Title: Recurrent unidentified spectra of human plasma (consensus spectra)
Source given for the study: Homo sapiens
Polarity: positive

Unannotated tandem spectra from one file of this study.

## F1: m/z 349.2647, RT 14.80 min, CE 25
BEGIN PEAKS
100.1119 <19>
182.1538 <8>
210.1487 <80>
211.1522 <8>
213.1778 <11>
227.1753 <71>
228.1593 <8>
245.1859 <9>
276.7277 <100>
277.2293 <28>
285.2410 <14>
340.2594 <14>
343.3066 <63>
344.3100 <10>
END PEAKS

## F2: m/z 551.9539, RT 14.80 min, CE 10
BEGIN PEAKS
548.9525 <57>
549.1194 <100>
549.2863 <94>
549.4532 <59>
549.6201 <33>
549.7867 <14>
549.9535 <6>
551.9539 <93>
END PEAKS

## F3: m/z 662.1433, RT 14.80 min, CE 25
BEGIN PEAKS
86.0966 <22>
101.0711 <22>
129.1024 <36>
197.1286 <27>
215.1391 <100>
243.1341 <20>
332.6634 <23>
397.1908 <24>
658.5410 <46>
658.7415 <84>
658.9419 <77>
659.1421 <51>
659.3422 <24>
662.1433 <42>
END PEAKS

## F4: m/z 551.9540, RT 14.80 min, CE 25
BEGIN PEAKS
84.0446 <29>
86.0966 <43>
101.0711 <28>
102.0551 <9>
129.0660 <9>
129.1023 <17>
197.1285 <100>
198.1321 <10>
215.1391 <20>
225.1235 <21>
332.6633 <10>
353.1819 <19>
397.1918 <20>
490.2167 <13>
END PEAKS

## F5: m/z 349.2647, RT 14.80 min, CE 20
BEGIN PEAKS
100.1118 <5>
210.1487 <32>
227.1753 <22>
228.1593 <9>
245.1859 <6>
276.7277 <100>
277.2293 <28>
277.7307 <4>
285.2410 <9>
337.2121 <5>
340.2594 <62>
340.7610 <22>
343.3067 <21>
349.2645 <26>
END PEAKS

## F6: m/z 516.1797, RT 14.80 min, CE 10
BEGIN PEAKS
515.9932 <1>
516.1795 <100>
516.2417 <1>
516.4939 <1>
END PEAKS

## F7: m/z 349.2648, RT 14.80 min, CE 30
BEGIN PEAKS
100.1118 <45>
128.0704 <14>
182.1538 <24>
209.1647 <17>
210.1487 <100>
211.1523 <10>
213.1778 <35>
227.1753 <83>
276.7277 <34>
277.2295 <10>
285.2410 <12>
326.2802 <14>
343.3067 <100>
344.3101 <16>
END PEAKS

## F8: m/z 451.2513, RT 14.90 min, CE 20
BEGIN PEAKS
451.2513 <100>
END PEAKS

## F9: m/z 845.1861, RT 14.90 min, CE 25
BEGIN PEAKS
86.0958 <5>
173.0914 <6>
201.0865 <13>
246.1556 <18>
332.6629 <10>
397.1839 <6>
681.3676 <5>
829.1873 <13>
829.4370 <25>
829.6870 <17>
829.9382 <13>
841.1824 <8>
841.4321 <5>
845.1863 <100>
END PEAKS

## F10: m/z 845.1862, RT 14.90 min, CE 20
BEGIN PEAKS
246.1552 <5>
332.6627 <3>
397.1843 <1>
829.1865 <2>
829.4371 <4>
829.6873 <5>
829.9384 <2>
840.9328 <1>
841.1819 <1>
845.1863 <100>
END PEAKS

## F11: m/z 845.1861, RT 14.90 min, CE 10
BEGIN PEAKS
845.1863 <58>
845.4366 <100>
END PEAKS

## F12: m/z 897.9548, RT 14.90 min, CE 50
BEGIN PEAKS
70.0640 <100>
84.0432 <13>
86.0953 <13>
98.0589 <10>
102.0538 <9>
112.0858 <7>
126.0538 <7>
136.0745 <23>
165.0536 <10>
167.0805 <9>
182.0801 <17>
183.1481 <10>
185.0909 <8>
231.0965 <9>
END PEAKS

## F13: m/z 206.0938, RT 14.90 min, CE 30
BEGIN PEAKS
55.0544 <28>
70.0652 <20>
100.1122 <74>
111.0442 <22>
151.0754 <82>
159.0329 <28>
160.0809 <37>
182.1540 <39>
183.0910 <55>
184.0281 <100>
192.0963 <42>
202.0387 <90>
203.0228 <25>
206.0935 <18>
END PEAKS

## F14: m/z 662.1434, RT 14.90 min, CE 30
BEGIN PEAKS
84.0446 <34>
84.0809 <25>
86.0966 <49>
101.0711 <35>
102.0551 <20>
129.1023 <55>
197.1286 <39>
215.1391 <100>
225.1235 <17>
240.1344 <12>
246.1561 <18>
332.6633 <14>
353.1819 <17>
397.1906 <16>
END PEAKS

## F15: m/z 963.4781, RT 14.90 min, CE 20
BEGIN PEAKS
418.2080 <7>
422.2386 <6>
446.2025 <10>
464.2131 <23>
545.2719 <10>
563.2817 <40>
639.2977 <33>
705.3935 <6>
715.3763 <7>
733.3871 <100>
734.3906 <20>
793.3719 <96>
794.3742 <17>
963.4772 <30>
END PEAKS

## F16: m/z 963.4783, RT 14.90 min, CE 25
BEGIN PEAKS
409.2067 <25>
418.2073 <55>
422.2384 <14>
446.2022 <54>
464.2129 <71>
517.2757 <15>
545.2710 <29>
563.2815 <100>
564.2846 <14>
639.2974 <83>
705.3922 <20>
733.3868 <74>
793.3718 <92>
794.3745 <17>
END PEAKS

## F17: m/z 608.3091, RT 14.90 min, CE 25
BEGIN PEAKS
86.0953 <100>
129.1011 <13>
199.1796 <72>
200.1831 <8>
227.1745 <29>
575.6154 <11>
575.9498 <11>
580.0382 <8>
580.2877 <9>
597.5573 <25>
597.8078 <31>
598.0584 <21>
598.3094 <10>
608.3088 <36>
END PEAKS

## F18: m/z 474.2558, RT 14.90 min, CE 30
BEGIN PEAKS
72.0811 <10>
86.0967 <6>
129.1024 <13>
142.0864 <4>
187.1078 <100>
188.1114 <7>
215.1028 <19>
226.1187 <5>
228.0981 <6>
244.1292 <8>
246.1085 <6>
260.1969 <10>
263.1391 <8>
375.2238 <7>
END PEAKS

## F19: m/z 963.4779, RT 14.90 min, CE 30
BEGIN PEAKS
70.0656 <35>
155.0818 <29>
310.1398 <37>
381.2131 <18>
394.2447 <14>
409.2081 <48>
418.2084 <100>
446.2033 <43>
464.2139 <62>
466.2294 <20>
545.2715 <14>
563.2821 <40>
639.2980 <54>
793.3718 <13>
END PEAKS

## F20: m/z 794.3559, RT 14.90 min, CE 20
BEGIN PEAKS
86.0968 <37>
241.0820 <26>
242.1501 <43>
276.1343 <41>
277.1184 <41>
294.1448 <100>
370.1244 <56>
371.1926 <20>
388.1349 <71>
407.2288 <25>
455.2135 <21>
483.2081 <43>
501.2184 <36>
629.2773 <40>
END PEAKS

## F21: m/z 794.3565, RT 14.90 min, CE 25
BEGIN PEAKS
86.0968 <85>
102.0553 <38>
225.1237 <24>
241.0822 <71>
242.1501 <59>
243.1342 <29>
259.0928 <41>
276.1345 <74>
277.1186 <77>
294.1450 <58>
370.1247 <86>
388.1351 <100>
418.2084 <24>
483.2079 <23>
END PEAKS

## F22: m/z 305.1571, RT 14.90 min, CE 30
BEGIN PEAKS
84.9595 <1>
305.1569 <100>
END PEAKS

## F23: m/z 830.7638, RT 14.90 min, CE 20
BEGIN PEAKS
246.1536 <5>
324.6635 <1>
389.1851 <1>
490.2751 <1>
825.7568 <2>
830.7633 <100>
END PEAKS

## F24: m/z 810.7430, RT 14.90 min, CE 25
BEGIN PEAKS
86.0936 <55>
199.1781 <65>
227.1730 <31>
394.1451 <32>
478.2763 <16>
617.7924 <26>
790.4035 <44>
790.7367 <62>
791.0705 <55>
791.4038 <29>
796.4072 <34>
796.7412 <45>
797.0755 <32>
810.7424 <100>
END PEAKS

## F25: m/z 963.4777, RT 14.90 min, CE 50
BEGIN PEAKS
70.0656 <100>
86.0968 <4>
126.0554 <4>
127.0870 <21>
155.0819 <32>
167.0819 <4>
185.0924 <6>
213.0873 <20>
224.1031 <3>
231.0978 <6>
238.1555 <4>
284.1608 <4>
310.1400 <22>
381.2131 <4>
END PEAKS

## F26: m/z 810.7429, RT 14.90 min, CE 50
BEGIN PEAKS
70.0630 <57>
84.0786 <50>
86.0943 <100>
110.0692 <89>
120.0787 <24>
125.0689 <18>
129.1002 <49>
159.0897 <20>
178.1320 <23>
246.0968 <52>
252.1074 <27>
256.1427 <16>
284.1378 <16>
333.1291 <16>
END PEAKS

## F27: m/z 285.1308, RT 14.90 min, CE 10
BEGIN PEAKS
89.0598 <1>
133.0860 <1>
134.0893 <1>
239.1489 <4>
240.1522 <1>
261.9770 <2>
285.1308 <100>
END PEAKS

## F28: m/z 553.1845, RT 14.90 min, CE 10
BEGIN PEAKS
553.1840 <100>
END PEAKS

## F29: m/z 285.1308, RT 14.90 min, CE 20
BEGIN PEAKS
57.0701 <1>
71.0857 <1>
89.0598 <3>
90.0632 <1>
130.0651 <1>
133.0860 <2>
134.0895 <1>
220.9058 <1>
231.9663 <1>
239.1488 <2>
243.1080 <1>
261.9771 <2>
267.1208 <1>
285.1308 <100>
END PEAKS

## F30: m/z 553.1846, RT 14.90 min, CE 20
BEGIN PEAKS
553.1841 <100>
END PEAKS

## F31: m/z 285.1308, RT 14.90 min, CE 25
BEGIN PEAKS
57.0701 <3>
60.0445 <2>
71.0857 <2>
72.0809 <2>
85.0285 <2>
89.0599 <9>
90.0633 <3>
130.0652 <7>
133.0860 <4>
220.9059 <2>
231.9665 <2>
243.1079 <2>
267.1210 <2>
285.1309 <100>
END PEAKS

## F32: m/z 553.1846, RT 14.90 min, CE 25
BEGIN PEAKS
553.1839 <100>
END PEAKS

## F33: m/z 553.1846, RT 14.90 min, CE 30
BEGIN PEAKS
553.1839 <100>
END PEAKS

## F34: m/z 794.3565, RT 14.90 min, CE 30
BEGIN PEAKS
86.0968 <100>
101.0713 <26>
102.0553 <68>
197.1287 <22>
225.1236 <24>
231.0978 <26>
241.0821 <96>
242.1501 <38>
243.1341 <22>
259.0927 <53>
276.1345 <65>
277.1185 <57>
370.1246 <53>
388.1351 <55>
END PEAKS

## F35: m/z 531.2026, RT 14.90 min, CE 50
BEGIN PEAKS
103.0389 <2>
239.0864 <2>
371.1653 <2>
473.1966 <100>
474.2000 <14>
487.2123 <3>
531.2022 <20>
END PEAKS

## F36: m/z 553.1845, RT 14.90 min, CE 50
BEGIN PEAKS
235.0552 <4>
239.0863 <5>
249.0320 <8>
275.0476 <20>
279.0813 <14>
319.0738 <9>
323.1075 <10>
363.0999 <9>
367.1337 <7>
407.1262 <11>
429.1704 <13>
451.1523 <6>
455.1861 <15>
553.1840 <100>
END PEAKS

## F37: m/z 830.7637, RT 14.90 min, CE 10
BEGIN PEAKS
830.7628 <75>
831.0969 <100>
END PEAKS

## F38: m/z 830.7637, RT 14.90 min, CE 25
BEGIN PEAKS
246.1530 <9>
324.6630 <3>
490.2750 <7>
619.3184 <4>
630.8017 <3>
713.3588 <5>
713.6931 <6>
714.0262 <4>
751.3897 <5>
807.4175 <3>
825.0912 <4>
825.4245 <5>
825.7571 <3>
830.7631 <100>
END PEAKS

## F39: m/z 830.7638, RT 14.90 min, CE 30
BEGIN PEAKS
110.0676 <32>
129.0987 <20>
240.1312 <20>
246.1530 <49>
324.6632 <23>
335.2051 <21>
462.2802 <37>
490.2753 <42>
619.3184 <24>
713.3593 <29>
713.6934 <35>
714.0276 <25>
751.3903 <19>
830.7633 <100>
END PEAKS

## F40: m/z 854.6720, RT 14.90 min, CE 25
BEGIN PEAKS
201.0874 <8>
246.1564 <16>
332.6637 <13>
838.6735 <23>
838.9240 <34>
839.1737 <32>
839.4242 <17>
839.6749 <10>
850.1712 <11>
850.4193 <25>
850.6696 <25>
850.9196 <18>
851.1710 <9>
854.6729 <100>
END PEAKS

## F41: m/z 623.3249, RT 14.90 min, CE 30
BEGIN PEAKS
84.0781 <13>
86.0938 <12>
129.0998 <43>
240.1323 <18>
246.1541 <9>
324.6644 <15>
559.3030 <8>
587.2873 <36>
587.7885 <20>
605.8159 <11>
615.8461 <9>
619.0709 <12>
619.3210 <13>
623.3243 <100>
END PEAKS

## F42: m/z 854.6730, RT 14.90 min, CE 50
BEGIN PEAKS
70.0655 <95>
84.0448 <51>
84.0812 <33>
86.0968 <100>
101.0713 <24>
102.0553 <49>
110.0716 <48>
112.0873 <21>
129.1025 <24>
155.0819 <20>
173.0924 <51>
175.1193 <17>
201.0873 <35>
246.1563 <23>
END PEAKS

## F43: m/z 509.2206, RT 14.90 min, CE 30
BEGIN PEAKS
70.0652 <14>
72.0807 <1>
80.9478 <1>
84.0806 <1>
86.0962 <1>
110.0713 <1>
129.1020 <1>
135.0027 <1>
451.2147 <8>
452.2185 <1>
509.2201 <100>
END PEAKS

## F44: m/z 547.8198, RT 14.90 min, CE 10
BEGIN PEAKS
547.5259 <3>
547.8195 <97>
548.0702 <100>
END PEAKS

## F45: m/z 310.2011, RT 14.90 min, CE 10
BEGIN PEAKS
80.9476 <2>
89.0593 <1>
175.0340 <2>
227.8800 <1>
246.9051 <3>
251.1268 <1>
264.9164 <1>
268.8632 <2>
269.0697 <1>
286.9190 <12>
287.0799 <2>
287.8905 <4>
287.9221 <2>
310.2011 <100>
END PEAKS

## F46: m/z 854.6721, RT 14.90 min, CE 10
BEGIN PEAKS
851.1701 <2>
851.4215 <2>
854.6727 <100>
END PEAKS

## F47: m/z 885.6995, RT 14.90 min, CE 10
BEGIN PEAKS
178.2320 <3>
845.4351 <4>
845.6914 <2>
872.1918 <1>
876.6930 <1>
876.9400 <1>
881.1989 <11>
881.4470 <20>
881.6979 <16>
881.9481 <14>
882.1950 <1>
882.2065 <1>
882.4482 <5>
885.6990 <100>
END PEAKS

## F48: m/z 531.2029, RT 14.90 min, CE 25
BEGIN PEAKS
103.0392 <3>
147.0651 <1>
178.2293 <1>
191.0917 <1>
235.1174 <1>
473.1963 <1>
531.2020 <100>
END PEAKS

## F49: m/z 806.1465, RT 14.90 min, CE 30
BEGIN PEAKS
86.0936 <19>
126.0522 <8>
129.0995 <26>
136.0729 <100>
137.0763 <8>
186.0736 <19>
204.0841 <14>
226.1526 <13>
299.1368 <94>
300.1404 <17>
327.1318 <50>
328.1353 <10>
370.2430 <9>
733.6232 <8>
END PEAKS

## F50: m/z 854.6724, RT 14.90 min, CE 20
BEGIN PEAKS
246.1561 <3>
332.6638 <3>
838.6730 <5>
838.9242 <9>
839.1733 <8>
839.4235 <5>
839.6708 <2>
847.4197 <2>
850.1709 <6>
850.4208 <10>
850.6712 <11>
850.9199 <8>
851.1698 <6>
854.6729 <100>
END PEAKS

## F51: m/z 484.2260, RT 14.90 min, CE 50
BEGIN PEAKS
72.0792 <6>
74.0585 <15>
84.0792 <36>
103.0526 <5>
110.0698 <58>
120.0794 <100>
121.0827 <8>
129.1008 <65>
136.0743 <27>
165.0534 <5>
187.1063 <8>
225.0972 <6>
334.1505 <7>
352.1606 <8>
END PEAKS

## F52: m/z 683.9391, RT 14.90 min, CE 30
BEGIN PEAKS
86.0967 <65>
102.0552 <29>
155.0815 <24>
173.0922 <99>
201.0871 <100>
246.1563 <24>
332.6635 <30>
563.2858 <33>
595.2850 <43>
606.8017 <32>
638.8011 <43>
639.3026 <25>
663.3444 <28>
676.6713 <23>
END PEAKS

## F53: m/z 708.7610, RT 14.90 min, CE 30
BEGIN PEAKS
84.0812 <13>
86.0968 <67>
101.0712 <12>
102.0552 <28>
129.1025 <27>
155.0817 <21>
173.0923 <92>
201.0872 <100>
242.1501 <15>
246.1559 <14>
595.2847 <16>
606.8005 <13>
638.8005 <16>
695.3413 <13>
END PEAKS

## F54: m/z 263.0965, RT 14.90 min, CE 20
BEGIN PEAKS
58.0652 <17>
103.0391 <44>
159.0490 <21>
168.0543 <28>
181.0621 <80>
183.0777 <21>
190.0674 <22>
203.0752 <100>
212.0805 <59>
217.0020 <20>
225.0883 <74>
234.0936 <59>
240.0935 <14>
263.0974 <45>
END PEAKS

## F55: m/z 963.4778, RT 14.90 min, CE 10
BEGIN PEAKS
733.3886 <3>
793.3709 <2>
963.4777 <100>
END PEAKS

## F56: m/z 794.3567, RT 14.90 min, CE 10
BEGIN PEAKS
242.1498 <1>
294.1449 <10>
407.2283 <2>
483.2078 <2>
501.2180 <3>
563.2816 <2>
564.2849 <1>
611.2675 <4>
629.2769 <13>
630.2806 <1>
776.3451 <3>
794.3571 <100>
END PEAKS

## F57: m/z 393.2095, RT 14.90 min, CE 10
BEGIN PEAKS
324.8929 <1>
393.2094 <100>
END PEAKS

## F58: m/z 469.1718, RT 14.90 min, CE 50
BEGIN PEAKS
70.0651 <2>
123.0552 <100>
124.0585 <4>
125.0708 <2>
169.0607 <19>
241.0971 <4>
255.1127 <3>
END PEAKS

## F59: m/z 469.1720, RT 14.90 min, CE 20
BEGIN PEAKS
123.0553 <3>
169.0607 <100>
170.0642 <5>
301.1183 <3>
469.1719 <5>
END PEAKS

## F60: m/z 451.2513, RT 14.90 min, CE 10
BEGIN PEAKS
451.2512 <100>
END PEAKS

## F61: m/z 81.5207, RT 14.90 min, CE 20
BEGIN PEAKS
53.0387 <2>
54.0339 <3>
56.9649 <100>
79.0543 <2>
END PEAKS

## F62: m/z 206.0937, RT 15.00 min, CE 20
BEGIN PEAKS
70.0653 <4>
100.1122 <5>
111.0441 <4>
151.0754 <19>
160.0807 <9>
183.0909 <6>
184.0281 <20>
188.0707 <4>
192.0963 <9>
197.0885 <10>
201.1016 <5>
202.0388 <13>
203.0228 <4>
206.0937 <100>
END PEAKS

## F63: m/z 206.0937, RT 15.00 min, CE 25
BEGIN PEAKS
100.1122 <41>
101.0598 <15>
111.0441 <18>
151.0754 <95>
160.0808 <37>
182.1540 <21>
183.0910 <45>
184.0282 <100>
192.0963 <44>
197.0885 <19>
201.1016 <18>
202.0388 <56>
203.0228 <21>
206.0937 <93>
END PEAKS

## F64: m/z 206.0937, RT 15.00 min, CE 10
BEGIN PEAKS
70.0653 <1>
149.0233 <1>
184.0281 <1>
188.0707 <1>
197.0886 <1>
202.0387 <1>
206.0938 <100>
END PEAKS

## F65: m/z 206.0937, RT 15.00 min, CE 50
BEGIN PEAKS
55.0543 <92>
56.9649 <100>
83.0493 <15>
83.0856 <20>
100.1122 <53>
139.0066 <14>
141.0223 <19>
157.0172 <23>
159.0329 <48>
166.0175 <14>
177.0434 <13>
182.1539 <9>
184.0281 <84>
202.0387 <50>
END PEAKS

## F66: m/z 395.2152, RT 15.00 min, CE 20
BEGIN PEAKS
267.1681 <1>
395.2151 <100>
END PEAKS

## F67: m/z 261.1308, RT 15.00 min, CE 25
BEGIN PEAKS
86.0966 <1>
120.0807 <1>
175.0278 <1>
193.0384 <1>
237.9083 <3>
261.1308 <100>
END PEAKS

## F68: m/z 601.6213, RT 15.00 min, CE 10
BEGIN PEAKS
143.1155 <1>
171.1106 <2>
544.9188 <50>
545.2530 <42>
545.5872 <17>
545.9211 <3>
601.6207 <100>
END PEAKS

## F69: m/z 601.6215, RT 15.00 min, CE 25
BEGIN PEAKS
70.0634 <16>
86.0584 <21>
110.0696 <14>
143.1163 <47>
171.0749 <24>
171.1113 <13>
263.1378 <55>
488.2292 <47>
488.5633 <39>
488.8976 <13>
544.9192 <100>
545.2534 <89>
545.5882 <38>
577.2746 <14>
END PEAKS

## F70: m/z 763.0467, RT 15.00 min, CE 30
BEGIN PEAKS
70.0621 <70>
72.0778 <13>
86.0571 <6>
110.0684 <28>
263.1367 <100>
264.1403 <13>
310.1376 <10>
421.6993 <7>
480.2074 <15>
527.7394 <16>
528.2410 <9>
577.2739 <9>
655.3879 <24>
656.3906 <8>
END PEAKS

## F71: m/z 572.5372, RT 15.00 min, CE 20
BEGIN PEAKS
86.0943 <16>
263.1376 <7>
314.1992 <18>
314.7003 <5>
328.1968 <9>
413.2318 <7>
488.2293 <19>
488.5636 <15>
488.8975 <7>
542.3042 <11>
544.9192 <100>
545.2535 <87>
545.5876 <40>
545.9221 <12>
END PEAKS

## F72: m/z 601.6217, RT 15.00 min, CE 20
BEGIN PEAKS
86.0585 <4>
86.0948 <2>
143.1166 <19>
171.0751 <5>
171.1115 <8>
263.1380 <9>
480.2083 <3>
488.2291 <10>
488.5633 <8>
488.8975 <3>
544.9192 <100>
545.2535 <92>
545.5879 <40>
545.9221 <10>
END PEAKS

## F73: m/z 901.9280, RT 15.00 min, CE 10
BEGIN PEAKS
901.9271 <100>
END PEAKS

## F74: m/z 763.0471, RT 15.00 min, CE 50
BEGIN PEAKS
70.0626 <100>
72.0782 <9>
86.0575 <11>
86.0939 <7>
110.0688 <52>
171.0742 <5>
209.1011 <5>
213.0849 <5>
227.1118 <8>
244.1385 <4>
263.1371 <10>
310.1378 <8>
350.1442 <4>
627.3934 <5>
END PEAKS

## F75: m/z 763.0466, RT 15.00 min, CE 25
BEGIN PEAKS
70.0620 <31>
72.0776 <6>
110.0683 <10>
263.1366 <100>
264.1403 <13>
421.6993 <7>
480.2074 <11>
527.7392 <28>
528.2405 <17>
577.2736 <32>
577.7751 <21>
655.3877 <21>
656.3903 <6>
763.0462 <63>
END PEAKS

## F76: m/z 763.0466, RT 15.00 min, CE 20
BEGIN PEAKS
70.0619 <3>
263.1366 <20>
264.1401 <3>
421.6993 <1>
527.7392 <7>
528.2405 <4>
577.2734 <14>
577.7752 <9>
578.2771 <3>
617.3315 <3>
617.8326 <2>
655.3883 <3>
757.3750 <1>
763.0461 <100>
END PEAKS

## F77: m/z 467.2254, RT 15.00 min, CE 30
BEGIN PEAKS
233.0688 <1>
251.0790 <1>
277.0950 <1>
423.1894 <1>
467.2249 <100>
END PEAKS

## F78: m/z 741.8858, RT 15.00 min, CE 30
BEGIN PEAKS
70.0655 <45>
84.0812 <37>
86.0968 <69>
101.0712 <36>
129.1025 <63>
183.1494 <32>
215.1393 <87>
322.1545 <20>
392.2034 <24>
424.2026 <100>
424.7039 <40>
467.7185 <26>
573.2627 <23>
637.2602 <40>
END PEAKS

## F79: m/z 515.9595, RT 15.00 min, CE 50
BEGIN PEAKS
70.0654 <100>
84.0447 <21>
84.0811 <47>
86.0967 <48>
101.0712 <6>
102.0552 <14>
110.0715 <39>
129.1025 <43>
171.1131 <5>
229.1549 <13>
240.1344 <9>
251.1502 <6>
267.1089 <6>
462.2824 <7>
END PEAKS

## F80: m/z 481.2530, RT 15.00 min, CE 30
BEGIN PEAKS
70.0654 <77>
84.0810 <24>
86.0967 <100>
127.0504 <24>
127.0868 <18>
129.1024 <47>
132.1021 <57>
155.0816 <24>
213.0871 <29>
270.1085 <48>
344.1811 <25>
396.2241 <26>
401.2031 <24>
414.2347 <27>
END PEAKS

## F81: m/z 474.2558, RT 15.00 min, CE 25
BEGIN PEAKS
72.0810 <5>
86.0966 <4>
129.1024 <6>
132.1020 <3>
169.0973 <2>
187.1078 <100>
188.1114 <7>
215.1027 <31>
244.1292 <4>
246.1086 <3>
260.1969 <7>
263.1391 <10>
302.1346 <3>
375.2237 <5>
END PEAKS

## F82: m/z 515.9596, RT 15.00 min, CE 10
BEGIN PEAKS
229.1541 <1>
269.1497 <2>
475.2364 <16>
493.2470 <7>
515.9590 <100>
END PEAKS

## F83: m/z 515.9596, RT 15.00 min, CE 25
BEGIN PEAKS
70.0655 <74>
86.0967 <56>
129.1025 <14>
229.1548 <100>
230.1585 <10>
241.1547 <9>
269.1499 <24>
310.1635 <9>
352.7084 <10>
353.1270 <9>
366.7058 <11>
384.1768 <10>
475.2367 <12>
515.9596 <10>
END PEAKS

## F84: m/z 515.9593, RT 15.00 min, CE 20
BEGIN PEAKS
70.0654 <21>
86.0967 <21>
229.1547 <58>
230.1580 <6>
269.1498 <15>
310.1635 <6>
352.7079 <7>
366.7054 <12>
430.7351 <6>
472.2613 <8>
475.2362 <21>
493.2460 <7>
510.2885 <6>
515.9590 <100>
END PEAKS

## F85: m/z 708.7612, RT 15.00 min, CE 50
BEGIN PEAKS
70.0656 <69>
84.0449 <57>
84.0813 <41>
86.0969 <100>
101.0714 <22>
102.0554 <57>
110.0717 <69>
129.1027 <39>
131.1182 <12>
155.0819 <16>
173.0924 <42>
183.1495 <13>
201.0873 <22>
246.1564 <15>
END PEAKS

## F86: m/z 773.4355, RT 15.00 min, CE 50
BEGIN PEAKS
70.0655 <100>
84.0448 <9>
84.0812 <43>
86.0968 <21>
101.0713 <7>
110.0716 <59>
129.1026 <45>
157.0974 <10>
229.1549 <27>
240.1345 <10>
251.1507 <7>
267.1091 <11>
335.2080 <7>
462.2824 <10>
END PEAKS

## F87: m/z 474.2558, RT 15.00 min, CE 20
BEGIN PEAKS
86.0967 <5>
129.1024 <3>
132.1021 <7>
187.1078 <100>
188.1114 <7>
215.1027 <58>
216.1064 <5>
260.1970 <4>
263.1390 <17>
302.1347 <7>
353.1261 <2>
371.1562 <3>
375.2238 <4>
442.1937 <3>
END PEAKS

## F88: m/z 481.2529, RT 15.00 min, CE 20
BEGIN PEAKS
70.0654 <22>
86.0967 <64>
127.0503 <14>
129.1024 <25>
132.1020 <75>
145.0609 <14>
173.0558 <30>
247.1289 <12>
270.1085 <30>
344.1809 <31>
396.2241 <17>
401.2030 <100>
402.2065 <18>
414.2345 <31>
END PEAKS

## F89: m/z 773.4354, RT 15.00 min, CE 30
BEGIN PEAKS
70.0655 <23>
84.0811 <5>
86.0968 <8>
110.0715 <5>
129.1025 <8>
157.0972 <4>
185.0923 <9>
229.1548 <100>
230.1583 <9>
240.1347 <5>
316.1867 <17>
462.2821 <4>
490.2767 <7>
619.3197 <4>
END PEAKS

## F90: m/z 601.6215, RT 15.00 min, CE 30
BEGIN PEAKS
70.0628 <61>
86.0577 <41>
86.0941 <18>
110.0691 <49>
143.0795 <15>
143.1158 <55>
171.0744 <38>
263.1374 <100>
488.2291 <50>
488.5633 <44>
488.8980 <14>
544.9193 <24>
545.2534 <22>
577.2744 <15>
END PEAKS

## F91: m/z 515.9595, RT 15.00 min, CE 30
BEGIN PEAKS
70.0654 <100>
84.0446 <9>
84.0810 <16>
86.0967 <62>
102.0552 <11>
129.1024 <25>
229.1548 <73>
230.1584 <8>
240.1344 <11>
241.1547 <10>
269.1496 <11>
335.1163 <8>
353.1272 <13>
490.2772 <10>
END PEAKS
